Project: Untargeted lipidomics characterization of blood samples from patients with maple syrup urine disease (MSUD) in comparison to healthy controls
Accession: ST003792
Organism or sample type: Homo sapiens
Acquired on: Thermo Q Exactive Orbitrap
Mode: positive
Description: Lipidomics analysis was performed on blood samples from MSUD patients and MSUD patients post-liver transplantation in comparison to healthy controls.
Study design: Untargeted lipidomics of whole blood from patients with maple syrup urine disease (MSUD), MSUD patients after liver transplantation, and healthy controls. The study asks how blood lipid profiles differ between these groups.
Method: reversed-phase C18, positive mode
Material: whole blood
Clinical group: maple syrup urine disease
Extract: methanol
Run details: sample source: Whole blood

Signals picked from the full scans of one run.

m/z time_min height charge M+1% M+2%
277.216 0.09 9.2e3 - - -
313.237 0.09 6.9e3 - - -
202.056 0.11 7.5e3 - - -
140.107 0.11 6.9e3 - - -
293.211 0.11 6.3e3 - - -
126.055 0.12 7.6e3 - - -
267.195 0.12 6.9e3 - - -
221.154 0.13 8.8e3 - - -
200.128 0.14 1.1e4 - - -
444.405 0.14 8.1e3 - - -
282.279 0.14 7.2e3 - - -
209.201 0.14 7.1e3 - - -
459.423 0.15 9.0e3 - - -
157.086 0.15 8.9e3 - - -
354.337 0.15 8.7e3 - - -
448.979 0.15 8.0e3 - - -
268.175 0.16 9.1e3 - - -
283.154 0.16 8.6e3 - - -
242.124 0.16 8.1e3 - - -
446.948 0.25 2.2e5 - - -
189.160 0.25 2.1e5 - - -
438.897 0.25 1.7e5 - - -
458.879 0.27 2.2e5 - - -
574.828 0.27 2.1e5 - - -
364.903 0.27 2.0e5 - - -
348.929 0.27 1.9e5 - - -
184.073 0.27 1.6e5 - - -
278.881 0.27 1.4e5 - - -
454.871 0.27 1.4e5 - - -
286.931 0.27 1.0e5 - - -
640.861 0.29 2.1e5 - - -
798.732 0.29 2.1e5 - - -
688.782 0.29 2.0e5 - - -
654.835 0.29 2.0e5 - - -
422.884 0.29 2.0e5 - - -
500.895 0.29 1.9e5 - - -
476.851 0.29 1.8e5 - - -
155.784 0.29 1.8e5 - - -
964.738 0.29 1.7e5 - - -
474.835 0.29 1.7e5 - - -
962.738 0.29 1.7e5 - - -
460.881 0.29 1.6e5 - - -
376.858 0.29 1.6e5 - - -
980.711 0.29 1.5e5 - - -
760.880 0.29 1.4e5 - - -
402.919 0.29 1.2e5 - - -
434.866 0.31 2.1e5 - - -
141.009 0.31 2.1e5 - - -
800.732 0.31 2.0e5 - - -
498.859 0.31 2.0e5 - - -
588.784 0.31 2.0e5 - - -
220.901 0.31 2.0e5 - - -
1004.757 0.31 1.8e5 - - -
506.782 0.31 1.7e5 - - -
400.881 0.31 1.6e5 - - -
204.967 0.31 1.6e5 - - -
564.926 0.31 1.4e5 - - -
604.758 0.31 1.3e5 - - -
662.904 0.31 1.3e5 - - -
228.196 0.33 2.2e5 - - -
418.978 0.33 8.4e4 - - -
376.929 0.36 1.7e5 - - -
266.151 0.36 8.6e4 - - -
262.978 0.40 5.3e4 - - -
183.061 0.40 4.2e4 - - -
329.149 0.40 3.6e4 - - -
400.940 0.40 3.3e4 - - -
130.086 0.42 7.2e4 - - -
175.119 0.42 5.8e4 - - -
421.198 0.42 4.4e4 - - -
317.115 0.44 8.1e4 - - -
555.219 0.44 5.0e4 - - -
585.270 0.44 4.7e4 - - -
157.045 0.44 3.8e4 - - -
315.132 0.44 3.4e4 - - -
305.127 0.44 2.9e4 - - -
266.966 0.46 1.6e5 - - -
351.099 0.46 1.4e5 - - -
322.992 0.46 1.1e5 - - -
381.110 0.46 6.5e4 - - -
511.194 0.46 6.4e4 - - -
267.099 0.46 4.9e4 - - -
158.040 0.46 4.6e4 - - -
148.060 0.46 4.5e4 - - -
614.161 0.46 4.0e4 - - -
190.003 0.46 3.8e4 - - -
430.243 0.46 3.6e4 - - -
327.120 0.46 3.4e4 - - -
179.107 0.46 3.1e4 - - -
255.099 0.46 3.0e4 - - -
325.104 0.46 2.7e4 - - -
339.120 0.46 2.4e4 - - -
345.131 0.46 2.3e4 - - -
311.089 0.46 2.3e4 - - -
615.155 0.46 2.0e4 - - -
295.130 0.46 2.0e4 - - -
469.162 0.48 1.7e5 1 27 -
289.141 0.48 1.6e5 - - -
269.128 0.48 1.6e5 1 18 -
467.167 0.48 6.8e4 - - -
